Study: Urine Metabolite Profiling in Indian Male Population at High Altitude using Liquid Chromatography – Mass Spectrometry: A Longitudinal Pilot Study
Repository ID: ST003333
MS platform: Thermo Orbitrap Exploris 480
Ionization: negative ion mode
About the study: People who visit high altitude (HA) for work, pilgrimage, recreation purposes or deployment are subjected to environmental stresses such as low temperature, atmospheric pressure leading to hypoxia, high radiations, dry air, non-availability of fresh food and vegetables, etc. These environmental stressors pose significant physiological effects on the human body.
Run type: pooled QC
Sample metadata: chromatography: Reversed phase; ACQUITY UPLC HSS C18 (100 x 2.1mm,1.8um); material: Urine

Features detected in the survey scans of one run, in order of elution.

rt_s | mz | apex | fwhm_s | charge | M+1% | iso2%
58 | 254.033 | 5.0e6 | 4 | - | - | -
58 | 194.936 | 4.5e6 | 6 | - | - | -
58 | 155.002 | 4.5e6 | 5 | - | - | -
58 | 262.038 | 3.9e6 | 5 | - | - | -
58 | 115.040 | 3.9e6 | 7 | - | - | -
58 | 183.041 | 3.3e6 | 6 | - | - | -
58 | 256.093 | 3.2e6 | 5 | - | - | -
58 | 343.972 | 3.2e6 | 3 | - | - | -
58 | 343.054 | 3.1e6 | 5 | - | - | -
58 | 236.059 | 3.0e6 | 6 | - | - | -
58 | 192.981 | 2.7e6 | 4 | - | - | -
58 | 321.990 | 2.5e6 | 4 | - | - | -
59 | 424.048 | 1.8e7 | 7 | 1 | 13 | -
59 | 245.077 | 1.7e7 | 7 | 1 | 13 | -
59 | 216.909 | 1.7e7 | 6 | - | - | -
59 | 240.051 | 1.2e7 | 5 | - | - | -
59 | 206.038 | 9.6e6 | 3 | - | - | -
59 | 343.044 | 7.2e6 | 6 | - | - | -
59 | 204.087 | 6.7e6 | 7 | - | - | -
59 | 115.004 | 5.9e6 | 12 | - | - | -
59 | 453.001 | 5.5e6 | 5 | - | - | -
59 | 317.051 | 4.7e6 | 8 | - | - | -
59 | 204.051 | 4.5e6 | 11 | - | - | -
59 | 208.975 | 4.4e6 | 6 | - | - | -
59 | 221.066 | 3.9e6 | 5 | - | - | -
59 | 291.083 | 3.7e6 | 5 | - | - | -
59 | 241.976 | 3.4e6 | 4 | - | - | -
59 | 599.103 | 3.2e6 | 4 | - | - | -
59 | 174.016 | 2.6e6 | 5 | - | - | -
59 | 474.983 | 2.5e6 | 5 | - | - | -
60 | 235.039 | 1.2e7 | 7 | - | - | -
60 | 440.010 | 7.6e6 | 5 | - | - | -
60 | 265.056 | 5.2e6 | 6 | - | - | -
60 | 335.054 | 4.9e6 | 6 | - | - | -
60 | 337.077 | 3.4e6 | 8 | - | - | -
60 | 292.958 | 2.8e6 | 5 | - | - | -
60 | 170.045 | 2.6e6 | 6 | - | - | -
60 | 216.051 | 2.5e6 | 6 | - | - | -
61 | 197.067 | 1.9e7 | 11 | 1 | 10 | -
61 | 187.024 | 1.7e7 | 5 | 1 | 8 | -
61 | 401.049 | 1.2e7 | 5 | 1 | 12 | -
61 | 237.007 | 9.0e6 | 7 | - | - | -
61 | 279.071 | 8.7e6 | 7 | 1 | 13 | -
61 | 285.072 | 6.1e6 | 5 | 1 | 16 | -
61 | 226.390 | 2.9e6 | 9 | - | - | -
62 | 303.083 | 9.7e6 | 7 | 1 | 13 | -
62 | 152.986 | 8.9e6 | 6 | - | - | -
62 | 223.028 | 5.3e6 | 7 | - | - | -
62 | 516.076 | 4.4e6 | 12 | - | - | -
62 | 186.088 | 3.9e6 | 6 | - | - | -
62 | 157.014 | 3.9e6 | 8 | - | - | -
62 | 351.056 | 3.8e6 | 5 | - | - | -
62 | 488.089 | 3.8e6 | 5 | - | - | -
62 | 264.997 | 2.5e6 | 4 | - | - | -
63 | 117.019 | 2.1e7 | 3 | - | - | -
63 | 182.996 | 1.1e7 | 6 | - | - | -
63 | 418.109 | 8.9e6 | 9 | 1 | 24 | -
63 | 111.020 | 8.4e6 | 6 | - | - | -
63 | 138.019 | 6.8e6 | 5 | - | - | -
63 | 148.991 | 4.4e6 | 7 | - | - | -
63 | 315.057 | 4.0e6 | 4 | - | - | -
63 | 523.062 | 2.9e6 | 4 | - | - | -
63 | 241.002 | 2.7e6 | 6 | - | - | -
63 | 471.110 | 2.6e6 | 5 | - | - | -
64 | 433.015 | 1.6e7 | 6 | 1 | 14 | -
64 | 220.975 | 1.0e7 | 5 | - | - | -
64 | 166.013 | 9.4e6 | 6 | - | - | -
64 | 168.018 | 8.2e6 | 7 | - | - | -
64 | 124.015 | 7.9e6 | 7 | - | - | -
64 | 129.030 | 6.5e6 | 6 | - | - | -
64 | 336.046 | 4.7e6 | 5 | - | - | -
64 | 1105.127 | 4.7e6 | 5 | - | - | -
64 | 671.104 | 3.8e6 | 4 | - | - | -
64 | 623.025 | 3.2e6 | 6 | - | - | -
64 | 231.098 | 1.7e7 | 9 | 1 | 11 | -
64 | 124.991 | 1.1e7 | 5 | - | - | -
64 | 503.076 | 7.0e6 | 4 | - | - | -
64 | 203.997 | 6.7e6 | 5 | - | - | -
64 | 216.098 | 6.4e6 | 12 | 1 | 12 | -
64 | 433.025 | 4.5e6 | 6 | - | - | -
64 | 167.025 | 3.4e6 | 5 | - | - | -
64 | 601.041 | 2.8e6 | 4 | - | - | -
65 | 258.061 | 1.7e7 | 6 | 1 | 9 | -
65 | 286.970 | 8.8e6 | 9 | - | - | -
65 | 236.970 | 8.6e6 | 6 | - | - | -
65 | 130.051 | 8.1e6 | 16 | - | - | -
65 | 120.996 | 6.1e6 | 6 | - | - | -
65 | 257.077 | 4.4e6 | 7 | - | - | -
65 | 174.040 | 4.3e6 | 6 | - | - | -
65 | 357.030 | 3.8e6 | 7 | - | - | -
65 | 167.017 | 3.7e6 | 8 | - | - | -
65 | 399.126 | 3.3e6 | 5 | - | - | -
65 | 426.089 | 2.7e6 | 4 | - | - | -
65 | 285.047 | 2.6e6 | 5 | - | - | -
66 | 174.012 | 1.5e7 | 3 | - | - | -
66 | 195.033 | 1.1e7 | 4 | - | - | -
66 | 151.061 | 8.2e6 | 12 | - | - | -
66 | 344.109 | 4.7e6 | 5 | - | - | -
66 | 442.076 | 4.4e6 | 6 | - | - | -
66 | 384.937 | 3.0e6 | 8 | - | - | -
66 | 453.088 | 2.7e6 | 6 | - | - | -
66 | 102.056 | 2.7e6 | 8 | - | - | -
67 | 276.054 | 2.6e6 | 5 | - | - | -
68 | 164.057 | 5.2e6 | 5 | - | - | -
68 | 293.033 | 3.8e6 | 7 | - | - | -
68 | 292.958 | 3.2e6 | 7 | - | - | -
69 | 171.041 | 8.6e6 | 4 | - | - | -
69 | 135.031 | 8.0e6 | 5 | - | - | -
69 | 103.040 | 6.3e6 | 4 | - | - | -
69 | 167.034 | 6.0e6 | 15 | - | - | -
69 | 159.066 | 4.5e6 | 17 | - | - | -
69 | 329.051 | 3.6e6 | 10 | - | - | -
69 | 369.006 | 3.3e6 | 5 | - | - | -
69 | 427.017 | 3.1e6 | 8 | - | - | -
70 | 238.038 | 6.9e6 | 9 | - | - | -
70 | 350.108 | 6.0e6 | 8 | - | - | -
70 | 180.032 | 3.9e6 | 4 | - | - | -
70 | 448.075 | 3.9e6 | 7 | - | - | -
70 | 218.066 | 3.7e6 | 14 | - | - | -
70 | 137.035 | 2.8e6 | 8 | - | - | -
70 | 232.883 | 2.5e6 | 12 | - | - | -
71 | 285.061 | 1.6e7 | 18 | 1 | 17 | -
71 | 310.968 | 8.6e6 | 6 | - | - | -
71 | 288.986 | 4.8e6 | 6 | - | - | -
71 | 405.027 | 3.2e6 | 5 | - | - | -
71 | 387.017 | 3.1e6 | 6 | - | - | -
72 | 188.002 | 1.3e7 | 3 | - | - | -
72 | 203.997 | 7.5e6 | 5 | - | - | -
72 | 323.043 | 7.2e6 | 6 | - | - | -
72 | 222.991 | 4.6e6 | 3 | - | - | -
72 | 413.097 | 2.9e6 | 11 | - | - | -
72 | 448.086 | 2.9e6 | 5 | - | - | -
73 | 194.927 | 2.0e7 | 12 | - | - | -
73 | 180.033 | 1.9e7 | 5 | 1 | 7 | -
73 | 354.027 | 4.5e6 | 10 | 1 | 22 | -
73 | 189.981 | 3.2e6 | 6 | - | - | -
74 | 115.004 | 1.3e7 | 7 | 1 | 5 | -
74 | 472.080 | 8.8e6 | 5 | 1 | 11 | -
74 | 173.081 | 7.1e6 | 16 | 1 | 14 | -
75 | 173.093 | 1.2e7 | 6 | 1 | 10 | -
75 | 180.066 | 9.5e6 | 3 | - | - | -
75 | 374.113 | 7.7e6 | 5 | 1 | 12 | -
75 | 367.033 | 3.0e6 | 5 | - | - | -
76 | 359.097 | 1.2e7 | 10 | 1 | 19 | -
76 | 220.987 | 1.1e7 | 6 | - | - | -
76 | 264.054 | 7.2e6 | 16 | - | - | -
76 | 221.005 | 3.7e6 | 7 | - | - | -
76 | 249.054 | 3.3e6 | 5 | - | - | -
76 | 419.093 | 2.7e6 | 6 | - | - | -
77 | 147.066 | 9.2e6 | 6 | - | - | -
77 | 125.024 | 5.7e6 | 9 | - | - | -
77 | 457.064 | 4.9e6 | 8 | 1 | 14 | -
77 | 236.059 | 3.6e6 | 11 | - | - | -
78 | 174.077 | 9.6e6 | 7 | 1 | 10 | -
78 | 210.044 | 9.3e6 | 5 | - | - | -
78 | 443.108 | 3.7e6 | 9 | 1 | 16 | -
78 | 105.001 | 2.8e6 | 8 | - | - | -
78 | 181.071 | 2.6e6 | 7 | - | - | -
79 | 188.056 | 8.5e6 | 6 | 1 | 7 | -
79 | 190.965 | 7.6e6 | 5 | - | - | -
79 | 287.040 | 6.8e6 | 9 | 1 | 15 | -
79 | 192.981 | 6.0e6 | 5 | - | - | -
79 | 345.140 | 5.1e6 | 10 | - | - | -
79 | 178.965 | 4.5e6 | 5 | - | - | -
79 | 220.976 | 2.7e6 | 5 | - | - | -
80 | 180.052 | 8.9e6 | 6 | - | - | -
80 | 424.048 | 3.2e6 | 6 | - | - | -
81 | 236.970 | 4.2e6 | 5 | - | - | -
81 | 351.038 | 3.7e6 | 5 | - | - | -
82 | 206.049 | 1.6e7 | 7 | - | - | -
82 | 189.040 | 1.5e7 | 5 | 1 | 6 | -
82 | 174.077 | 9.2e6 | 8 | 1 | 10 | -
82 | 236.078 | 5.5e6 | 5 | - | - | -
82 | 120.012 | 2.6e6 | 27 | - | - | -
83 | 320.061 | 1.6e7 | 5 | 1 | 13 | -
83 | 206.996 | 1.3e7 | 5 | 1 | 10 | -
83 | 302.051 | 1.3e7 | 5 | 1 | 13 | -
83 | 206.960 | 1.2e7 | 5 | - | - | -
83 | 344.010 | 9.8e6 | 5 | - | - | -
83 | 280.085 | 5.1e6 | 6 | 1 | 11 | -
83 | 245.114 | 4.2e6 | 11 | 1 | 18 | -
83 | 168.077 | 2.7e6 | 7 | - | - | -
83 | 240.051 | 2.6e6 | 6 | - | - | -
84 | 418.028 | 9.5e6 | 6 | - | - | -
84 | 204.981 | 3.2e6 | 5 | - | - | -
85 | 507.073 | 1.1e7 | 4 | 1 | 19 | -
85 | 217.976 | 4.2e6 | 10 | - | - | -
85 | 605.040 | 4.0e6 | 4 | - | - | -
85 | 303.082 | 3.2e6 | 6 | - | - | -
85 | 401.050 | 3.1e6 | 5 | - | - | -
86 | 147.030 | 1.6e7 | 7 | 1 | 5 | -
86 | 379.971 | 5.0e6 | 6 | - | - | -
86 | 172.061 | 4.6e6 | 16 | - | - | -
86 | 275.070 | 3.3e6 | 5 | - | - | -
86 | 373.037 | 3.0e6 | 5 | - | - | -
86 | 282.005 | 2.9e6 | 14 | - | - | -
87 | 317.051 | 5.4e6 | 6 | - | - | -
87 | 188.002 | 5.1e6 | 6 | - | - | -
87 | 543.035 | 3.4e6 | 10 | 1 | 26 | -
87 | 250.075 | 2.8e6 | 10 | - | - | -
